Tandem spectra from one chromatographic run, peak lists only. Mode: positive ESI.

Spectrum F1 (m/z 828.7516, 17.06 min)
# Trace (up to 5%)
634.492, 340.394, 284.332, 196.040, 152.989, 134.978, 95.086, 92.022, 86.097, 71.086, 60.081
# Minor (5 to 25%)
593.678, 237.083, 184.073
# Major (25 to 60%)
195.036, 116.968
# Dominant (over 60%)
592.675

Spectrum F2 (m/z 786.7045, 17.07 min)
# Trace (up to 5%)
550.632, 340.393, 284.331, 237.083, 185.077, 104.107, 95.086, 85.102, 71.086, 71.073, 60.082, 57.070
# Minor (5 to 25%)
593.679, 195.036, 125.000, 116.968, 86.097
# Dominant (over 60%)
592.675, 184.073

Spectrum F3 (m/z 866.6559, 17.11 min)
# Trace (up to 5%)
218.021, 195.036, 116.968, 95.086, 81.070, 80.948
# Minor (5 to 25%)
673.629
# Dominant (over 60%)
672.626, 217.018

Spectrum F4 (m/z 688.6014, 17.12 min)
# Trace (up to 5%)
541.864, 453.533, 445.159, 363.251, 319.224, 304.239, 278.250, 270.823, 247.981, 161.132, 136.917, 135.117, 123.117, 121.101, 116.968, 97.102, 97.088, 85.102, 83.086, 73.029, 72.045, 67.055
# Minor (5 to 25%)
392.256, 369.352, 332.236, 109.101, 95.086, 92.024, 81.071, 71.086, 69.071, 57.071
# Dominant (over 60%)
688.601

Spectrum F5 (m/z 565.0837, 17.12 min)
# Trace (up to 5%)
372.057, 353.044, 295.002, 284.946, 252.955, 196.039, 192.898, 184.856, 159.015, 152.990, 134.979, 118.984
# Minor (5 to 25%)
329.007, 310.997, 268.949
# Major (25 to 60%)
116.968
# Dominant (over 60%)
371.054, 195.036

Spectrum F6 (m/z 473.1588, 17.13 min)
# Trace (up to 5%)
413.266, 238.086, 196.040, 172.085, 152.989, 152.059, 119.109, 92.019, 71.086, 57.070
# Minor (5 to 25%)
134.979, 59.061
# Dominant (over 60%)
237.083, 195.036, 116.968

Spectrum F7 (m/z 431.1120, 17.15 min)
# Trace (up to 5%)
238.086, 196.040, 152.988, 92.020, 60.082
# Minor (5 to 25%)
134.979
# Dominant (over 60%)
237.083, 195.036, 116.968

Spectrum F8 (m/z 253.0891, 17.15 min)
# Trace (up to 5%)
193.020, 193.003, 152.990, 150.974, 150.955, 134.978, 92.021, 90.917
# Minor (5 to 25%)
211.031, 132.963, 126.937
# Major (25 to 60%)
195.036, 168.984, 116.968
# Dominant (over 60%)
108.927, 59.061

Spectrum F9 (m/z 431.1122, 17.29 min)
# Trace (up to 5%)
238.085, 196.040, 152.989, 60.082
# Minor (5 to 25%)
134.979
# Dominant (over 60%)
237.083, 195.036, 116.968

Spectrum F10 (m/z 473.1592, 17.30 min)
# Trace (up to 5%)
238.086, 196.040, 187.221, 152.990, 129.055, 92.025
# Minor (5 to 25%)
413.267, 134.979, 59.061
# Dominant (over 60%)
237.083, 195.036, 116.968

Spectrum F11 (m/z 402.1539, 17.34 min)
# Trace (up to 5%)
331.130, 316.105, 315.111, 267.074, 262.085, 226.071, 216.063, 200.069, 188.068, 183.044, 120.081, 118.065, 108.081, 105.071, 84.069, 69.995, 69.045, 60.082
# Minor (5 to 25%)
402.153, 375.152, 257.090, 241.094, 229.094, 212.068, 173.021, 83.061, 70.053
# Dominant (over 60%)
374.147

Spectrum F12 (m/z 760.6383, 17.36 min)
# Trace (up to 5%)
369.351, 195.036, 116.968, 92.025, 92.019, 73.029
# Minor (5 to 25%)
185.077, 125.000, 86.097
# Major (25 to 60%)
59.061
# Dominant (over 60%)
184.073, 60.082

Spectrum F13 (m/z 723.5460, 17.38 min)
# Trace (up to 5%)
495.267, 371.360, 370.356, 264.268, 175.148, 161.132, 147.117, 135.116, 123.117, 109.101, 107.086, 95.086, 81.071, 71.086, 69.070, 67.055, 60.081, 57.071
# Minor (5 to 25%)
688.571, 324.363, 320.228, 59.061
# Major (25 to 60%)
687.568
# Dominant (over 60%)
723.545, 319.224

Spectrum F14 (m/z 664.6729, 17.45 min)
# Trace (up to 5%)
608.397, 604.638, 496.272, 495.574, 470.333, 440.208, 439.203, 384.147, 383.141, 368.369, 327.080, 324.335, 298.311, 278.285, 217.018, 100.112, 97.102, 95.086, 83.086, 81.071, 71.086, 69.071, 60.082, 55.055
# Minor (5 to 25%)
495.266, 367.368, 325.365, 264.268, 57.071
# Dominant (over 60%)
324.362

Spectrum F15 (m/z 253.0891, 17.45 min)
# Trace (up to 5%)
193.022, 193.003, 150.974, 150.956, 134.979, 98.984, 92.023
# Minor (5 to 25%)
211.031, 132.963, 126.937
# Major (25 to 60%)
195.036, 168.984, 116.968
# Dominant (over 60%)
108.927, 59.061

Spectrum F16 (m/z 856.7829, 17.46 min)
# Trace (up to 5%)
340.394, 312.362, 184.073, 134.979, 85.102, 71.086, 68.968, 68.964
# Minor (5 to 25%)
621.710, 237.083, 195.036, 116.968
# Dominant (over 60%)
620.707

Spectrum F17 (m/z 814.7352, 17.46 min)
# Trace (up to 5%)
340.394, 312.362, 195.036, 185.077, 125.000, 116.968, 95.086, 85.102, 81.070, 71.086, 68.968, 68.964, 67.055, 60.081, 57.071
# Minor (5 to 25%)
621.710, 86.097
# Major (25 to 60%)
184.073
# Dominant (over 60%)
620.707

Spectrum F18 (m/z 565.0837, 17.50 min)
# Trace (up to 5%)
372.057, 353.044, 295.002, 252.955, 196.040, 192.897, 184.856, 161.031, 159.015, 152.989, 134.978, 118.984, 92.021
# Minor (5 to 25%)
329.007, 310.997, 268.950
# Major (25 to 60%)
116.968
# Dominant (over 60%)
371.054, 195.036

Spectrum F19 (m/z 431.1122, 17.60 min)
# Trace (up to 5%)
238.087, 196.040, 152.989, 60.082
# Minor (5 to 25%)
134.979
# Dominant (over 60%)
237.083, 195.036, 116.968

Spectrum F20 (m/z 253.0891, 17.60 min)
# Trace (up to 5%)
193.020, 193.003, 152.990, 150.974, 150.956, 134.979, 90.917
# Minor (5 to 25%)
211.031, 132.963, 126.937
# Major (25 to 60%)
195.036, 168.984, 116.968
# Dominant (over 60%)
108.927, 59.061

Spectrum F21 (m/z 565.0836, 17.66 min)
# Trace (up to 5%)
372.057, 353.044, 295.002, 252.954, 196.040, 192.897, 184.856, 161.031, 159.015, 152.989, 134.978, 118.984, 89.060
# Minor (5 to 25%)
329.007, 310.997, 268.950
# Dominant (over 60%)
371.054, 195.036, 116.968

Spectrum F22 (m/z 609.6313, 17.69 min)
# Trace (up to 5%)
534.594, 393.037, 355.070, 352.393, 341.086, 324.363, 285.336, 251.751, 217.018, 199.039, 195.036, 97.101, 95.086, 89.060, 81.070, 71.086, 69.071, 58.066
# Minor (5 to 25%)
85.102, 57.071
# Dominant (over 60%)
60.082, 59.061

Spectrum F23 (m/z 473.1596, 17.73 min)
# Trace (up to 5%)
413.266, 238.087, 196.039, 159.015, 152.989, 92.025, 92.019, 59.061
# Minor (5 to 25%)
134.979
# Dominant (over 60%)
237.083, 195.036, 116.968

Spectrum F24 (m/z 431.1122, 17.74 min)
# Trace (up to 5%)
238.086, 196.040, 152.989, 92.022, 60.082
# Minor (5 to 25%)
134.978
# Dominant (over 60%)
237.083, 195.036, 116.968

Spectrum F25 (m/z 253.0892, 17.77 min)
# Trace (up to 5%)
193.003, 150.973, 150.956, 134.979, 98.985, 92.022, 90.917
# Minor (5 to 25%)
211.031, 132.963, 126.937
# Major (25 to 60%)
195.036, 168.984, 116.968
# Dominant (over 60%)
108.927, 59.061

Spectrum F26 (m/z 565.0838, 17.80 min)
# Trace (up to 5%)
372.057, 353.043, 295.001, 284.945, 282.316, 252.955, 196.040, 192.898, 184.856, 161.031, 159.015, 152.989, 134.978, 118.984, 109.101, 97.102, 95.086, 92.023, 85.102, 83.086, 81.071, 71.086, 69.071, 57.071
# Minor (5 to 25%)
329.007, 310.996, 268.950
# Dominant (over 60%)
371.054, 195.036, 116.968

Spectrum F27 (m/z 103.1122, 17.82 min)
# Trace (up to 5%)
84.081
# Minor (5 to 25%)
92.023, 60.053, 59.050, 58.066, 53.003
# Major (25 to 60%)
74.097, 60.045
# Dominant (over 60%)
61.029

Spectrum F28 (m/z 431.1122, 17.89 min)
# Trace (up to 5%)
238.086, 196.038, 152.989, 92.021
# Minor (5 to 25%)
134.979
# Dominant (over 60%)
237.083, 195.036, 116.968

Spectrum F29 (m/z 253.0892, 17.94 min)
# Trace (up to 5%)
211.030, 193.003, 150.974, 150.956, 134.979, 98.985, 92.021
# Minor (5 to 25%)
132.963, 126.937
# Major (25 to 60%)
195.036, 168.984, 116.968, 108.927
# Dominant (over 60%)
59.061

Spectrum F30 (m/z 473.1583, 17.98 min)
# Trace (up to 5%)
437.752, 238.087, 237.119, 207.932, 196.039, 152.989, 134.979, 92.022, 70.955, 59.061
# Dominant (over 60%)
237.083, 195.036, 116.968

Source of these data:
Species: Homo sapiens
Instrument: Q-Exactive MS
Study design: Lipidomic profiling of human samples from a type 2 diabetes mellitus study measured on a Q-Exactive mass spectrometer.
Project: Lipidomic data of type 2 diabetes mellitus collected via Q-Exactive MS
